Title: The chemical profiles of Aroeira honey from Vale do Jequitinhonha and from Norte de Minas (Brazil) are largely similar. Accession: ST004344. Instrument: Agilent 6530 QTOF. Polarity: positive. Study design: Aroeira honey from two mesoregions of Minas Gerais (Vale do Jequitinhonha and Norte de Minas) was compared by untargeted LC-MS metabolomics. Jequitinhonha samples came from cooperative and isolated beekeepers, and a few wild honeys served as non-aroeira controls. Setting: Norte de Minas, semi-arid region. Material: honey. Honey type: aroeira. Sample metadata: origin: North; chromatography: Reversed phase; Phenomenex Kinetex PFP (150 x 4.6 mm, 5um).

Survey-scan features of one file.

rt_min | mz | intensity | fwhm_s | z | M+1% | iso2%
5.95 | 473.129 | 1.9e3 | 6 | - | - | -
5.96 | 292.118 | 2.0e3 | 3 | - | - | -
5.96 | 110.072 | 1.2e3 | 8 | - | - | -
5.96 | 178.087 | 3.7e3 | 5 | - | - | -
5.97 | 296.102 | 1.5e3 | 7 | - | - | -
5.97 | 114.948 | 1.2e3 | 10 | - | - | -
5.98 | 341.144 | 4.5e3 | 10 | - | - | -
5.99 | 124.040 | 2.2e3 | 32 | - | - | -
5.99 | 453.101 | 1.3e3 | 5 | - | - | -
5.99 | 145.052 | 1.3e3 | 5 | - | - | -
6.00 | 240.944 | 1.9e3 | 4 | - | - | -
6.00 | 165.055 | 1.8e3 | 8 | - | - | -
6.00 | 161.060 | 1.8e3 | 15 | - | - | -
6.00 | 504.206 | 1.4e3 | 21 | - | - | -
6.00 | 286.093 | 1.2e3 | 5 | - | - | -
6.01 | 341.171 | 2.9e3 | 6 | - | - | -
6.01 | 255.086 | 2.6e3 | 8 | - | - | -
6.01 | 123.045 | 2.4e3 | 6 | - | - | -
6.02 | 329.066 | 3.2e3 | 7 | - | - | -
6.02 | 428.140 | 1.6e3 | 10 | 1 | 32 | -
6.02 | 273.187 | 1.2e3 | 3 | - | - | -
6.02 | 110.009 | 2.2e3 | 47 | - | - | -
6.02 | 265.022 | 1.4e3 | 17 | - | - | -
6.02 | 136.062 | 1.3e3 | 4 | - | - | -
6.03 | 269.066 | 1.4e3 | 6 | - | - | -
6.04 | 322.132 | 5.4e3 | 4 | - | - | -
6.04 | 287.079 | 1.6e3 | 9 | - | - | -
6.04 | 265.025 | 1.6e3 | 6 | - | - | -
6.05 | 122.097 | 3.9e3 | 6 | - | - | -
6.05 | 232.154 | 2.2e3 | 5 | - | - | -
6.05 | 297.241 | 2.1e3 | 4 | - | - | -
6.05 | 109.943 | 2.0e3 | 2 | - | - | -
6.05 | 266.103 | 1.7e3 | 5 | - | - | -
6.05 | 107.069 | 1.5e3 | 3 | - | - | -
6.06 | 149.059 | 2.5e3 | 17 | - | - | -
6.06 | 315.157 | 1.3e3 | 7 | - | - | -
6.06 | 485.183 | 1.2e3 | 5 | - | - | -
6.07 | 327.070 | 2.3e3 | 7 | - | - | -
6.07 | 493.183 | 1.3e3 | 6 | 1 | 36 | -
6.07 | 127.074 | 1.2e3 | 15 | - | - | -
6.08 | 484.182 | 4.0e3 | 8 | 1 | 33 | -
6.08 | 511.193 | 3.4e3 | 4 | 1 | 34 | -
6.09 | 127.072 | 1.4e3 | 5 | - | - | -
6.09 | 110.070 | 1.3e3 | 24 | - | - | -
6.09 | 159.068 | 1.2e3 | 5 | - | - | -
6.09 | 138.056 | 1.2e3 | 24 | - | - | -
6.10 | 482.176 | 1.6e3 | 3 | - | - | -
6.10 | 353.303 | 1.2e3 | 32 | - | - | -
6.11 | 134.894 | 1.7e3 | 10 | - | - | -
6.12 | 317.087 | 1.4e3 | 8 | - | - | -
6.12 | 387.178 | 1.3e3 | 8 | - | - | -
6.13 | 345.109 | 1.7e3 | 4 | - | - | -
6.14 | 126.949 | 1.6e3 | 18 | - | - | -
6.15 | 214.107 | 1.4e3 | 4 | - | - | -
6.15 | 116.932 | 1.3e3 | 7 | - | - | -
6.16 | 306.134 | 3.0e3 | 6 | - | - | -
6.16 | 363.157 | 1.2e3 | 4 | - | - | -
6.17 | 185.042 | 4.2e3 | 4 | - | - | -
6.17 | 282.122 | 1.9e3 | 4 | - | - | -
6.17 | 472.181 | 1.8e3 | 11 | - | - | -
6.17 | 112.956 | 1.8e3 | 16 | - | - | -
6.18 | 327.048 | 3.3e3 | 4 | 1 | 15 | -
6.18 | 244.942 | 1.9e3 | 24 | - | - | -
6.18 | 150.078 | 1.9e3 | 3 | - | - | -
6.18 | 232.155 | 1.7e3 | 11 | - | - | -
6.18 | 366.122 | 1.4e3 | 5 | - | - | -
6.18 | 207.066 | 1.2e3 | 8 | - | - | -
6.18 | 176.117 | 1.8e3 | 3 | - | - | -
6.18 | 279.159 | 1.7e3 | 16 | - | - | -
6.18 | 320.130 | 1.4e3 | 5 | - | - | -
6.18 | 145.050 | 1.3e3 | 6 | - | - | -
6.19 | 366.116 | 1.3e3 | 5 | - | - | -
6.20 | 149.057 | 2.1e3 | 5 | - | - | -
6.20 | 314.160 | 1.9e3 | 3 | - | - | -
6.20 | 167.034 | 1.7e3 | 7 | - | - | -
6.20 | 173.072 | 1.6e3 | 5 | - | - | -
6.21 | 453.103 | 2.3e3 | 5 | - | - | -
6.21 | 329.173 | 1.8e3 | 3 | - | - | -
6.22 | 233.093 | 4.5e3 | 4 | - | - | -
6.22 | 121.030 | 2.7e3 | 32 | - | - | -
6.22 | 135.044 | 2.1e3 | 28 | - | - | -
6.22 | 297.241 | 1.9e3 | 11 | - | - | -
6.22 | 315.156 | 1.7e3 | 5 | - | - | -
6.22 | 296.149 | 1.6e3 | 18 | - | - | -
6.23 | 149.060 | 1.9e3 | 15 | - | - | -
6.23 | 297.238 | 1.9e3 | 7 | - | - | -
6.23 | 294.132 | 1.3e3 | 6 | - | - | -
6.23 | 255.087 | 1.2e3 | 6 | - | - | -
6.23 | 265.128 | 1.8e3 | 3 | - | - | -
6.23 | 208.097 | 1.4e3 | 7 | - | - | -
6.24 | 246.114 | 5.2e3 | 5 | 1 | 22 | -
6.24 | 466.172 | 2.7e3 | 37 | - | - | -
6.24 | 244.097 | 2.7e3 | 5 | - | - | -
6.24 | 360.164 | 2.4e3 | 4 | - | - | -
6.24 | 174.091 | 1.8e3 | 4 | - | - | -
6.24 | 507.164 | 1.8e3 | 7 | - | - | -
6.24 | 152.982 | 1.5e3 | 41 | - | - | -
6.24 | 236.129 | 1.5e3 | 8 | - | - | -
6.24 | 330.148 | 1.2e3 | 10 | - | - | -
6.25 | 246.112 | 5.2e3 | 5 | 1 | 22 | -
